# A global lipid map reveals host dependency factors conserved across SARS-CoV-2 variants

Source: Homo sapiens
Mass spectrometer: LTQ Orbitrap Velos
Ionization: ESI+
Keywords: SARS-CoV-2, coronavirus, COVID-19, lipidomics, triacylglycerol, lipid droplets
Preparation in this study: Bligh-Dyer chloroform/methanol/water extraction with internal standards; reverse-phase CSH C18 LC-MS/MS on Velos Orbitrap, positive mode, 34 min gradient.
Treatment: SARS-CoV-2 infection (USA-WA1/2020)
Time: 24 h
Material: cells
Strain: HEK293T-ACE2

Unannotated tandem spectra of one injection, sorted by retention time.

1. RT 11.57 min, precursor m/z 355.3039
mass/charge  RelativeIntensity
83.0874  127
95.1009  111
109.0906  181
111.1247  195
123.1439  132
125.1632  139
137.1171  120
165.1088  93
189.0576  70
193.2310  70
199.1762  68
203.1291  69
217.2050  131
231.1696  110
259.3201  129
267.1758  93
271.2843  75
273.2470  160
281.2401  100
285.2680  103
295.2220  86
299.2671  112
304.3072  71
319.2945  71
324.3946  78
336.3985  131
337.2892  999
338.3365  97

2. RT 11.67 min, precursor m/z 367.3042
mass/charge  RelativeIntensity
81.1036  69
109.1266  214
123.0682  224
135.1358  81
137.1138  148
149.1317  71
163.1189  81
165.1449  79
177.1591  92
179.2177  114
191.1948  102
193.1556  82
205.0973  77
207.2556  92
211.1433  74
219.1271  67
221.1607  170
229.1544  97
235.2023  77
243.2281  74
257.2547  117
285.2352  92
301.2033  71
307.3788  132
317.3223  360
331.2503  133
348.3323  78
349.3056  999

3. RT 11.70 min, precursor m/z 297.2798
mass/charge  RelativeIntensity
296.2386  109
296.3313  7
297.2802  999
297.3065  13
297.3296  18
297.3394  13

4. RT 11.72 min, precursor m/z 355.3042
mass/charge  RelativeIntensity
95.1106  80
97.0966  158
109.0457  144
111.0851  190
123.1468  156
125.0713  112
137.0740  110
139.1108  67
151.1099  86
179.1397  76
189.0561  62
199.1759  63
217.1513  92
229.2008  71
231.2442  88
245.1670  81
257.2644  79
267.1781  99
271.3254  78
273.2018  150
281.1307  68
285.2173  115
294.9551  89
299.2603  94
305.3727  183
319.3759  75
336.3817  103
337.2893  999

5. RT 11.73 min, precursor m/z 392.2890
mass/charge  RelativeIntensity
113.0784  264
133.1629  68
148.9922  407
150.0484  175
166.9687  147
168.0316  93
257.1648  62
258.1468  93
260.1126  55
261.0557  46
262.0366  48
279.2119  286
280.1049  456
293.2407  46
325.1959  249
326.2017  999
374.3027  254
375.2533  106

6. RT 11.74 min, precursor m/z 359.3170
mass/charge  RelativeIntensity
276.2088  999

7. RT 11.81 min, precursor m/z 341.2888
mass/charge  RelativeIntensity
95.1062  126
111.1396  84
115.1503  62
123.1186  134
137.0301  105
155.0686  78
165.1501  77
179.1622  66
183.1324  53
193.2010  93
203.1644  74
207.2359  51
209.0229  97
217.1953  59
225.2035  56
229.0895  52
245.2515  65
253.0645  120
257.2363  88
271.1891  116
281.0938  208
283.2355  57
285.2486  169
291.3266  150
295.2416  74
305.2511  67
323.2773  999
324.2049  62

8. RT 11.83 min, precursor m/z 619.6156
mass/charge  RelativeIntensity
183.9479  104
273.1104  86
515.4692  42
531.4916  84
545.3562  59
557.5671  95
559.3573  243
573.5169  46
583.3208  104
587.4926  53
601.4453  999
602.4308  147

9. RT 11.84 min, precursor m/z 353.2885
mass/charge  RelativeIntensity
109.0976  319
123.1377  248
125.0872  68
137.1349  220
149.1274  125
151.1508  245
177.2082  99
179.1529  134
191.2341  126
193.1706  221
205.1985  59
221.1855  80
233.2019  100
237.1386  58
257.2036  65
261.1501  71
265.1810  66
283.2488  61
287.2309  70
293.3675  111
295.3361  58
297.3027  58
303.3317  333
307.3000  74
317.3106  239
321.3321  75
334.3795  94
335.3018  999

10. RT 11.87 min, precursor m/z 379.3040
mass/charge  RelativeIntensity
109.0661  104
123.1052  142
135.0251  71
137.1362  70
149.1379  101
151.0801  97
163.1255  118
165.0968  65
177.1187  119
191.2091  139
205.1043  83
219.2198  122
223.1879  76
233.2297  70
245.1852  82
247.1915  70
255.1866  72
283.2544  73
297.2040  81
309.2107  79
313.1498  285
319.2347  75
321.3116  78
323.3057  80
329.2740  422
343.3405  90
361.2863  999
362.3195  92

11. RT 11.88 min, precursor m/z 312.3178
mass/charge  RelativeIntensity
311.2611  42
311.2881  17
311.3151  999
311.3794  5
312.1790  8
312.2700  117
312.3198  144

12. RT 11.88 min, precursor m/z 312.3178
mass/charge  RelativeIntensity
72.0495  172
97.1289  117
128.0854  400
129.1150  215
142.0807  472
143.0884  402
149.1945  92
156.1574  534
157.1173  554
164.1819  81
171.1327  363
178.1895  75
184.1888  222
185.1739  376
198.1619  164
199.1843  396
213.2389  285
226.2033  108
227.2546  398
240.3053  182
241.2205  474
247.3027  173
248.2527  999
249.3150  120
254.1390  80
255.2115  538
266.2621  343
312.3203  114

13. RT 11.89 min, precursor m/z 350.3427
mass/charge  RelativeIntensity
100.0807  919
135.1280  62
149.1242  69
151.1017  43
163.1610  73
168.1878  67
171.1510  363
182.2141  69
196.1880  145
210.1545  160
218.0884  281
224.1660  191
233.1510  424
238.2035  113
251.3094  165
252.2565  115
266.2314  119
268.2246  999
280.2655  122
290.2076  51
294.2042  138
308.3013  63
332.2194  341
333.2137  41

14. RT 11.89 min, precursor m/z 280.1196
mass/charge  RelativeIntensity
167.9944  858
280.1202  999

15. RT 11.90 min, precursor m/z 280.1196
mass/charge  RelativeIntensity
150.0901  51
167.0908  62
168.0465  999
181.2092  96
194.1631  56
198.0777  47
206.1449  43
209.1415  67
220.2193  131
222.1745  78
234.0177  59
244.2354  69
261.2505  77
262.1911  316
263.2207  95

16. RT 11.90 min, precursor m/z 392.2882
mass/charge  RelativeIntensity
71.0646  129
113.0809  299
114.1442  138
133.1402  99
148.9744  999
149.9739  450
166.9710  213
168.0668  132
257.1585  66
258.1709  70
260.2290  70
261.2181  67
262.1952  107
278.9925  317
280.0797  645
310.0029  61
325.1909  295
326.2086  934
332.2206  49
373.3801  78
374.2701  287
375.2384  41

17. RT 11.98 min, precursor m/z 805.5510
mass/charge  RelativeIntensity
413.2974  534
414.2689  999
415.2592  501
787.3323  59

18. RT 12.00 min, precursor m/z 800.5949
mass/charge  RelativeIntensity
389.4183  173
458.1255  91
501.3738  99
522.2692  97
562.3031  145
607.5500  85
622.5510  156
631.5347  109
633.5579  160
634.3807  253
645.4803  223
646.6776  155
659.6290  92
665.3702  88
679.4332  105
696.6014  100
706.4572  90
711.6194  149
712.7206  274
718.7616  270
722.7855  84
738.8635  220
756.4516  147
764.8047  221
765.7360  132
768.3725  109
782.5583  999
783.6907  279

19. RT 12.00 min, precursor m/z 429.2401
mass/charge  RelativeIntensity
199.2103  54
227.2423  63
241.2969  43
255.2205  59
277.2559  46
309.3045  41
311.3020  46
319.1536  47
341.2810  66
345.3690  43
363.3023  57
377.2771  41
379.3419  105
395.3898  183
410.3719  159
411.3326  999

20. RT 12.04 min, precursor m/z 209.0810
mass/charge  RelativeIntensity
149.0242  999
209.0806  227

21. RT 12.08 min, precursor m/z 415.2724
mass/charge  RelativeIntensity
171.0063  102
172.0096  53
189.0169  172
190.0203  88
301.1427  490
302.1461  999
303.1484  87
415.2708  513

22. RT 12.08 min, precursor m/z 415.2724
mass/charge  RelativeIntensity
189.0321  45
301.1394  524
302.1319  999
303.1293  118

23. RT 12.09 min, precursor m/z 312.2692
mass/charge  RelativeIntensity
311.1694  8
311.2596  228
311.3153  576
311.3429  6
311.3682  7
311.3802  7
312.0001  5
312.0854  12
312.1792  51
312.2700  999
312.3180  122

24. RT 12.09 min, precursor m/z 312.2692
mass/charge  RelativeIntensity
97.0766  112
100.0117  104
109.0800  125
123.1135  128
126.9844  153
128.0232  176
129.0640  178
154.1174  127
156.1743  130
163.2080  128
164.1581  217
177.1845  94
199.1411  115
213.2643  124
214.2446  212
220.2149  129
224.1878  144
234.2705  102
247.2957  202
248.2871  280
249.2452  94
252.2511  108
254.3125  95
267.1239  108
276.1737  194
282.7620  125
294.1009  999
295.0305  356

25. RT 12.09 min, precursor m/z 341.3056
mass/charge  RelativeIntensity
95.0858  107
97.1015  72
99.1169  6
103.0757  13
109.1016  78
111.1173  41
121.1015  5
123.1173  49
125.1331  10
135.1176  5
137.1331  22
151.1487  11
165.1649  6
249.2582  9
267.2694  31
285.2801  111
323.2773  6
341.3105  999

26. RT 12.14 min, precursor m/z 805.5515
mass/charge  RelativeIntensity
341.3428  42
413.2087  576
414.3558  999
415.3323  452
606.2011  41
638.4261  62
675.3718  44
731.4781  101
745.6554  148
787.5457  428
788.5526  69
805.5419  198

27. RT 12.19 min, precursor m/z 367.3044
mass/charge  RelativeIntensity
97.0870  147
109.1251  230
111.0755  129
123.1464  236
135.1542  113
137.1464  139
149.0890  122
151.0368  127
163.0925  106
165.1862  121
177.1670  110
179.2106  113
191.1862  122
193.2197  146
207.1327  123
211.1193  92
221.1323  139
229.1966  98
243.2174  110
257.1548  95
271.2335  114
293.3230  85
307.1118  122
309.2858  93
311.3182  113
315.3625  95
317.3134  512
349.1972  999

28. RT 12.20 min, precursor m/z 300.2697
mass/charge  RelativeIntensity
299.1662  7
299.2584  175
299.3146  71
300.0943  31
300.1463  108
300.1773  89
300.2045  8
300.2423  21
300.2697  999
300.3208  12

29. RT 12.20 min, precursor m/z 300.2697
mass/charge  RelativeIntensity
99.0242  120
145.1025  44
159.0602  73
160.1575  87
173.1485  50
174.1054  51
179.1917  64
186.0940  45
188.1258  105
198.1850  44
202.2074  55
230.2527  66
239.9817  109
241.1953  66
242.1205  65
243.1732  56
249.1537  56
255.1732  104
256.2433  72
258.1781  241
264.2298  75
265.1792  82
266.1908  52
269.2902  206
272.2276  71
282.2864  999
283.1961  631
293.9404  52

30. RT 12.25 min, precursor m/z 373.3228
mass/charge  RelativeIntensity
111.1097  121
112.1219  68
128.9958  486
130.0336  288
131.1066  173
147.0031  310
148.0544  220
149.1366  176
241.2127  169
242.2275  270
243.2414  280
259.2053  160
260.2000  845
261.1491  999
355.2702  137
357.0643  240

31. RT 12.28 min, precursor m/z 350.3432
mass/charge  RelativeIntensity
81.0297  45
100.0824  875
111.0413  43
112.1192  44
121.0872  50
135.1179  60
149.0670  65
168.2001  70
171.0847  384
196.1400  135
210.1674  142
218.1317  397
224.2062  117
233.2220  450
251.1671  205
252.1377  101
266.2625  114
268.2494  999
280.2628  140
294.3517  155
308.3217  44
331.3271  43
332.3243  389
333.1593  45

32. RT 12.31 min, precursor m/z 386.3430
mass/charge  RelativeIntensity
83.0778  67
95.0057  160
109.1297  205
123.0784  236
135.1508  89
137.1642  143
149.1251  108
151.1666  97
163.2023  62
165.1052  88
177.1998  77
179.2237  75
185.1347  48
191.1849  72
205.2481  173
255.1558  54
259.1834  416
261.2370  349
265.0700  119
287.2588  90
304.2450  999
305.2863  74
316.2089  62
320.2918  91
329.2005  69
354.2010  50
368.2073  367
369.2109  149

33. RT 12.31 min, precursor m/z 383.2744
mass/charge  RelativeIntensity
91.0862  66
131.0853  232
133.0561  194
185.1394  62
237.1294  105
249.1535  168
251.1381  90
263.1627  49
315.2079  59
317.2119  999
365.3767  75

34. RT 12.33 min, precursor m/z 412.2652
mass/charge  RelativeIntensity
197.2216  114
212.1910  126
243.1864  106
252.7130  120
269.1283  133
277.2351  90
279.3150  153
280.2729  103
294.3380  103
301.1377  283
313.3130  103
316.2806  92
327.2895  127
330.2626  843
331.3163  177
334.3688  423
335.3064  105
345.2872  127
346.3273  110
351.4161  114
352.3603  249
362.3997  120
368.3545  118
370.2861  129
384.3601  128
393.3612  522
394.3578  999
395.2842  707

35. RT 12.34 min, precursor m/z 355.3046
mass/charge  RelativeIntensity
81.0957  87
95.0986  154
109.1373  148
123.1504  105
125.1672  137
137.1079  148
151.1196  73
165.1947  85
183.0868  72
193.0685  98
199.2276  68
217.2188  76
221.2416  82
231.1564  68
243.2389  82
245.1522  86
259.2306  77
267.0485  177
271.1538  126
285.1902  118
295.2206  85
296.8671  63
299.2662  96
303.2356  87
305.3657  222
309.3168  99
336.3474  81
337.3171  999

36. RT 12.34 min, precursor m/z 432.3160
mass/charge  RelativeIntensity
94.9179  259
95.0858  523
105.0702  422
109.1019  608
110.1048  272
119.0863  600
123.0814  400
134.1047  290
135.1176  478
139.8821  256
167.9950  593
173.1333  306
187.1500  312
196.7719  255
199.1490  266
216.1449  284
233.0347  290
244.2182  271
265.1991  306
305.2413  293
362.2531  281
371.3187  312
381.3302  260
414.3210  904
414.3792  999
423.6730  279

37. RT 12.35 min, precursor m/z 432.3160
mass/charge  RelativeIntensity
181.1779  43
204.2379  40
215.1769  41
219.2744  56
264.1970  70
265.2527  52
348.2303  54
366.2719  70
372.4277  53
375.2748  60
390.3340  75
396.1865  47
404.4098  65
413.3549  75
414.3513  999
415.2786  189

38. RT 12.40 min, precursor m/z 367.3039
mass/charge  RelativeIntensity
111.0531  86
123.0774  185
124.9883  62
135.1218  69
137.1412  109
149.0869  67
151.1337  137
163.1031  101
165.1626  66
177.1497  90
179.1508  92
197.0983  65
205.1943  97
207.2093  67
211.1566  69
229.2128  69
243.1358  83
247.1733  70
257.1973  62
271.2690  84
283.3535  67
307.2079  92
311.2124  94
315.2808  66
317.3383  512
321.2885  70
331.2713  119
349.2582  999

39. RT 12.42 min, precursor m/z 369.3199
mass/charge  RelativeIntensity
109.0801  131
123.0681  169
125.1127  164
137.1538  96
151.1854  110
165.1620  72
171.1392  101
179.1361  82
189.0619  82
193.2278  70
217.2002  112
227.2704  74
231.1383  88
235.1367  114
237.2056  126
245.1533  135
249.2417  67
257.2028  108
259.2635  256
260.2109  288
273.2164  89
285.0481  73
287.2964  527
299.3172  76
303.2533  171
309.0962  142
313.3263  129
351.2994  999

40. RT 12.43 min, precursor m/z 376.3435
mass/charge  RelativeIntensity
100.1122  669
109.0649  274
123.0810  288
138.0907  264
162.0105  304
166.1697  271
167.9934  341
174.0928  311
175.1362  286
257.0824  332
264.0095  256
273.2871  298
295.1497  296
304.9577  306
322.1271  263
358.2539  999

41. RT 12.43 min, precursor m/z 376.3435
mass/charge  RelativeIntensity
131.0237  67
167.1804  69
177.1855  45
181.1930  74
196.1538  53
246.1781  51
266.1173  47
277.2871  71
279.1115  58
280.2711  85
284.9016  91
289.3105  58
290.1465  51
292.2889  110
293.0955  53
294.1823  46
298.0346  52
299.1186  50
306.2607  72
313.2439  46
316.2942  70
318.2511  104
327.2573  178
330.3300  46
332.3622  52
340.2920  66
358.3139  999
359.3771  679

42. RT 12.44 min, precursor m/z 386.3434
mass/charge  RelativeIntensity
109.1078  40
259.2940  82
261.2664  96
265.1323  41
287.0939  52
304.2891  999
305.2358  52
320.3611  77
368.1980  225
369.1766  86

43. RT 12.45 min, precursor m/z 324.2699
mass/charge  RelativeIntensity
323.2579  173
324.0926  16
324.1795  44
324.2701  999
324.3219  113

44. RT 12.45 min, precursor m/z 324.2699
mass/charge  RelativeIntensity
95.0362  89
123.1419  139
128.1299  86
137.0938  133
142.0340  94
166.2157  72
180.1618  75
197.0948  103
198.2325  149
200.1790  199
209.0832  88
212.9405  188
214.1204  87
221.2681  105
228.1691  73
237.2233  127
240.2096  74
253.2716  82
264.2011  387
266.2038  171
268.3170  210
278.3304  246
282.1161  94
288.3219  88
292.2537  104
305.3406  143
306.2139  999
307.3127  150

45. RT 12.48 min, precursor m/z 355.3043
mass/charge  RelativeIntensity
83.1145  141
95.1104  124
97.1123  222
125.0323  82
137.1335  70
139.1575  97
151.1065  77
157.0536  78
179.1954  73
183.1449  62
193.1568  70
207.2479  62
215.1225  102
223.1418  62
231.1703  85
245.2261  88
257.2494  110
267.0990  198
271.1257  66
281.1688  65
285.3224  76
295.2509  138
299.3077  67
303.3767  117
305.3318  196
309.3438  71
337.2794  999
338.3216  131

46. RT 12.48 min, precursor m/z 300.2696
mass/charge  RelativeIntensity
299.2640  89
299.2882  11
299.3151  999
300.0997  23
300.1466  93
300.1778  63
300.2208  9
300.2416  16
300.2699  837
300.3163  178

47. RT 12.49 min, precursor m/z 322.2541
mass/charge  RelativeIntensity
321.2408  114
321.2955  5
321.3304  7
322.0815  16
322.1660  41
322.2043  9
322.2248  22
322.2543  999
322.3122  15

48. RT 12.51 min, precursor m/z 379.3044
mass/charge  RelativeIntensity
95.0972  148
109.1212  159
121.1262  75
123.1538  153
135.1585  83
137.1236  83
149.1536  100
151.0713  93
163.0715  174
189.1546  68
191.2318  174
203.0957  90
205.2400  95
225.2369  73
247.2422  67
269.2006  69
283.1382  75
291.2954  67
297.2412  80
303.2868  76
313.2551  101
319.3098  75
321.2267  114
329.3427  619
343.3811  124
351.2317  74
361.2400  999
362.3819  98

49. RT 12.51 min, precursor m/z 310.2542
mass/charge  RelativeIntensity
309.1551  7
309.2377  86
310.0714  15
310.1635  45
310.2084  24
310.2254  12
310.2546  999
310.3106  625

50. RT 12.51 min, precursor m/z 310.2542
mass/charge  RelativeIntensity
114.1011  75
132.1220  81
142.0977  111
162.0845  95
170.1334  129
199.1229  77
200.1388  121
213.2080  115
222.2064  102
225.1176  86
226.2704  196
227.2573  116
228.2592  117
235.1774  81
237.9944  74
239.9525  191
247.1802  138
250.1402  194
252.2680  120
253.2244  169
254.1870  209
264.2244  99
265.3138  160
268.1968  192
278.2018  130
282.2404  107
292.1555  999
293.2332  469

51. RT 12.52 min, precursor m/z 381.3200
mass/charge  RelativeIntensity
97.1224  75
109.1102  107
123.1469  188
125.0826  80
137.1464  141
151.0975  77
163.1512  73
165.1842  77
179.1649  96
183.0762  72
191.0883  64
221.1461  101
225.0780  85
237.1319  86
239.0844  75
243.2623  65
247.1639  153
249.1681  79
257.2378  87
275.1516  65
299.1995  95
313.1371  104
315.1714  919
325.2578  70
331.3267  227
339.2059  70
345.2207  115
363.2690  999
